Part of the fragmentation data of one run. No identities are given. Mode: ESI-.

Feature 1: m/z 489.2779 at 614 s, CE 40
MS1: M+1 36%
mzs = { 148.9574, 267.0798, 283.0769, 283.1106, 284.9348, 300.0800, 300.9914, 489.2801 };
intensities = { 3, 4, 3, 100, 2, 2, 2, 7 };

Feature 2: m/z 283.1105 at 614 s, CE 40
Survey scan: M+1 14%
mzs = { 214.9955, 216.9921, 262.9956, 267.0793, 268.0878, 283.1105 };
intensities = { 1, 1, 1, 10, 2, 100 };

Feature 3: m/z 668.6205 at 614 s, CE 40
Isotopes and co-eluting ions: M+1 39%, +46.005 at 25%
mzs = { 102.0784, 104.8483, 105.9291, 225.2251, 255.2369, 267.2358, 300.9716, 301.0054, 323.3374, 369.3427, 668.6224 };
intensities = { 11, 9, 9, 11, 15, 12, 11, 22, 37, 12, 100 };

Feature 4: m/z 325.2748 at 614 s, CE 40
mzs = { 59.0130, 78.9585, 118.0922, 136.9327, 150.0367, 175.0191, 180.9233, 183.0141, 220.9569, 264.9903, 279.2344, 281.2881, 284.9978, 300.9682, 301.0110, 304.9869, 306.9568, 325.2749 };
intensities = { 9, 11, 3, 9, 3, 3, 12, 13, 5, 4, 8, 10, 5, 10, 12, 5, 6, 100 };

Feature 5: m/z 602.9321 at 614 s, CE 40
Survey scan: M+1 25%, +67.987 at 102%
mzs = { 57.9233, 301.0065, 341.3970, 398.9709, 526.6838, 599.3512 };
intensities = { 21, 100, 22, 26, 26, 27 };

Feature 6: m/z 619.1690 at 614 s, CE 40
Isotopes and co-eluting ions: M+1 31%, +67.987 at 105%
mzs = { 193.9924, 194.1004, 269.9002, 282.7594, 301.0008, 354.2847, 524.6605 };
intensities = { 42, 43, 43, 48, 100, 48, 50 };

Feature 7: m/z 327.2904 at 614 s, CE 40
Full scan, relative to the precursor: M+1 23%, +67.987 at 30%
mzs = { 59.0127, 102.9477, 112.9857, 146.9379, 190.9305, 214.1437, 240.9924, 281.2885, 300.9901, 327.2906 };
intensities = { 52, 7, 1, 8, 5, 23, 2, 2, 7, 100 };

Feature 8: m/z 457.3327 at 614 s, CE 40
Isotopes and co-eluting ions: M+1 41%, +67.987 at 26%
mzs = { 54.0256, 107.0491, 109.0647, 152.9965, 196.1437, 257.0322, 300.9947, 303.2689, 339.6508, 413.3436, 431.3584, 457.3335 };
intensities = { 2, 12, 73, 5, 2, 2, 19, 22, 2, 12, 6, 100 };

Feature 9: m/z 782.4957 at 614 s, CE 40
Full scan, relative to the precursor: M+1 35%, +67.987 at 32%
mzs = { 75.0125, 78.9584, 152.9967, 167.1479, 236.8308, 255.2374, 273.9692, 300.9669, 301.0063, 442.2574, 714.5197 };
intensities = { 26, 47, 39, 29, 30, 100, 27, 47, 61, 31, 29 };

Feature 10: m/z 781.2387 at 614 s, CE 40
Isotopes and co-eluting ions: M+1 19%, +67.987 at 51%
mzs = { 108.8846, 213.8341, 213.8593, 300.9701, 301.0101, 303.2492, 418.8888, 729.3833 };
intensities = { 8, 100, 17, 12, 17, 7, 6, 7 };

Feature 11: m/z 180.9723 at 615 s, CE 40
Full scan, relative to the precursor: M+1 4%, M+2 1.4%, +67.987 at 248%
mzs = { 59.0131, 68.9952, 71.0133, 89.0241, 101.0234, 112.9845, 149.0104, 166.0285 };
intensities = { 1, 1, 2, 2, 2, 100, 1, 1 };

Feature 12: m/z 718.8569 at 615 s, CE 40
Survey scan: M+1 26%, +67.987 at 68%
mzs = { 174.9571, 241.2821, 255.2368, 256.2374, 300.9801 };
intensities = { 42, 41, 71, 77, 100 };

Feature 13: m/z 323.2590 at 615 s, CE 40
mzs = { 75.9207, 78.9585, 107.8585, 186.9398, 214.9938, 219.0076, 254.9271, 255.2336, 262.9954, 279.2689, 283.0040, 300.9933, 302.9922, 306.7578, 323.2637 };
intensities = { 5, 6, 5, 6, 6, 6, 7, 62, 9, 68, 10, 40, 10, 6, 100 };

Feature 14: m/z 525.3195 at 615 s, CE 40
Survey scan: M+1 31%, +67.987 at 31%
mzs = { 109.0649, 152.9961, 262.8210, 300.9865, 303.2750, 388.9467, 390.0478, 413.3508, 457.3336, 525.3207 };
intensities = { 80, 18, 12, 100, 29, 14, 10, 22, 88, 55 };

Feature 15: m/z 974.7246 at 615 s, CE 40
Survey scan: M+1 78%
mzs = { 78.9585, 277.2187, 279.2360, 300.9736, 301.0160, 691.9989, 709.3783, 974.7385 };
intensities = { 23, 37, 57, 100, 56, 23, 40, 55 };

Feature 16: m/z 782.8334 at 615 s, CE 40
mzs = { 78.9585, 152.1975, 152.9970, 186.8299, 255.2330, 301.0016, 714.5230 };
intensities = { 36, 17, 39, 20, 100, 85, 39 };

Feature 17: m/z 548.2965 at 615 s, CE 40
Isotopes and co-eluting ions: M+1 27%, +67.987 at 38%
mzs = { 78.9589, 283.2656, 300.9832, 301.0346, 374.6830, 480.3105 };
intensities = { 19, 94, 41, 17, 19, 100 };

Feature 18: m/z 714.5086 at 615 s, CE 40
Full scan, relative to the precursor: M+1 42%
mzs = { 78.9578, 96.9687, 129.9036, 152.9948, 218.8559, 232.7756, 255.2058, 255.2327, 256.2356, 257.2382, 300.9965, 400.4421, 458.2649, 528.3674, 670.0653, 691.9415, 710.6559, 714.5078 };
intensities = { 31, 3, 1, 35, 1, 1, 2, 100, 2, 2, 10, 1, 2, 2, 2, 2, 3, 45 };

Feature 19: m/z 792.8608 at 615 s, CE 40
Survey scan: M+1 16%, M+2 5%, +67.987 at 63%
mzs = { 100.0340, 112.9851, 215.9374, 299.3641, 300.9888, 347.0719, 371.0966 };
intensities = { 9, 15, 100, 10, 28, 10, 10 };

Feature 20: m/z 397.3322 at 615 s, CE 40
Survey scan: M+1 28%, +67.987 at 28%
mzs = { 90.9329, 96.9596, 123.1338, 141.1291, 146.9239, 192.9307, 209.1935, 225.1889, 260.9214, 300.9990, 304.0858, 329.2511, 333.3216, 351.3323, 397.3326 };
intensities = { 4, 3, 2, 3, 4, 8, 4, 4, 2, 10, 2, 3, 6, 3, 100 };

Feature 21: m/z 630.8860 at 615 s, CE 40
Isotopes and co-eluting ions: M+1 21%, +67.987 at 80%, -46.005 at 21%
mzs = { 100.0050, 223.0461, 300.9680, 301.0097, 361.3122 };
intensities = { 21, 24, 67, 100, 26 };

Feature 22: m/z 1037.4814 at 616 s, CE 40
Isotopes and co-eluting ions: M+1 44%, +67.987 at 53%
mzs = { 78.9582, 87.0760, 152.9954, 255.2347, 279.2360, 300.9607, 301.0027, 320.1523, 631.6699, 690.2274, 709.5515, 826.4484, 833.5175, 861.9783 };
intensities = { 39, 18, 21, 32, 30, 39, 91, 18, 18, 21, 52, 21, 100, 20 };

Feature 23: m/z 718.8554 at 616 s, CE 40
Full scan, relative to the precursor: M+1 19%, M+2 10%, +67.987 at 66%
mzs = { 78.9584, 92.9148, 149.1530, 152.9970, 159.1865, 204.9038, 243.0479, 255.2328, 256.2375, 300.9696, 301.0137, 505.6901, 634.0705, 709.3728 };
intensities = { 42, 28, 27, 37, 24, 28, 27, 45, 51, 100, 95, 26, 30, 59 };

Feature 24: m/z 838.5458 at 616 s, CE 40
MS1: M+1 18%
mzs = { 76.9071, 78.9585, 132.0248, 214.7657, 300.9657, 301.0052, 308.1059, 332.3122, 426.6961, 807.6033 };
intensities = { 7, 10, 9, 100, 15, 17, 9, 9, 10, 9 };

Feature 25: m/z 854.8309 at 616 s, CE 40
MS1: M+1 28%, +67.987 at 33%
mzs = { 119.0452, 300.9672, 301.0093, 392.0080, 465.1570, 709.3129 };
intensities = { 18, 54, 100, 20, 23, 49 };

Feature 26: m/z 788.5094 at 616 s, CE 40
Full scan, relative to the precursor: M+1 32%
mzs = { 65.9604, 78.9586, 152.9965, 300.9913, 514.8512, 709.3190, 709.4338, 759.7748, 764.2084 };
intensities = { 10, 17, 15, 100, 12, 22, 14, 13, 15 };

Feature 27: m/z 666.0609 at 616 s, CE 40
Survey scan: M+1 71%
mzs = { 86.8689, 184.0410, 301.0050, 437.2211 };
intensities = { 15, 24, 100, 18 };

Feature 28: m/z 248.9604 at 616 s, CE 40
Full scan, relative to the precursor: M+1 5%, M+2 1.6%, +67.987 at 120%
mzs = { 112.9845, 180.9727 };
intensities = { 100, 3 };

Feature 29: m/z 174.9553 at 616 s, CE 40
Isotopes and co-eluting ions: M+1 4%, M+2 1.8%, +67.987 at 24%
mzs = { 102.9701, 118.9650, 132.9806, 146.9601, 146.9893, 160.9760, 174.9553 };
intensities = { 2, 30, 1, 100, 1, 5, 17 };

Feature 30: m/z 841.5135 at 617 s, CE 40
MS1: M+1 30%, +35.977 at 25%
mzs = { 74.9567, 80.9644, 84.9655, 140.9958, 144.9567, 215.0526, 242.7336, 300.9913 };
intensities = { 7, 19, 8, 8, 7, 100, 8, 28 };

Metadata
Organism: Triticum aestivum
Mass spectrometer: Thermo Q Exactive HF-X Orbitrap
Extract: 80% methanol
Method: negative polarity, C18
Material: grain
Strain: Zhoumai 22
Sample: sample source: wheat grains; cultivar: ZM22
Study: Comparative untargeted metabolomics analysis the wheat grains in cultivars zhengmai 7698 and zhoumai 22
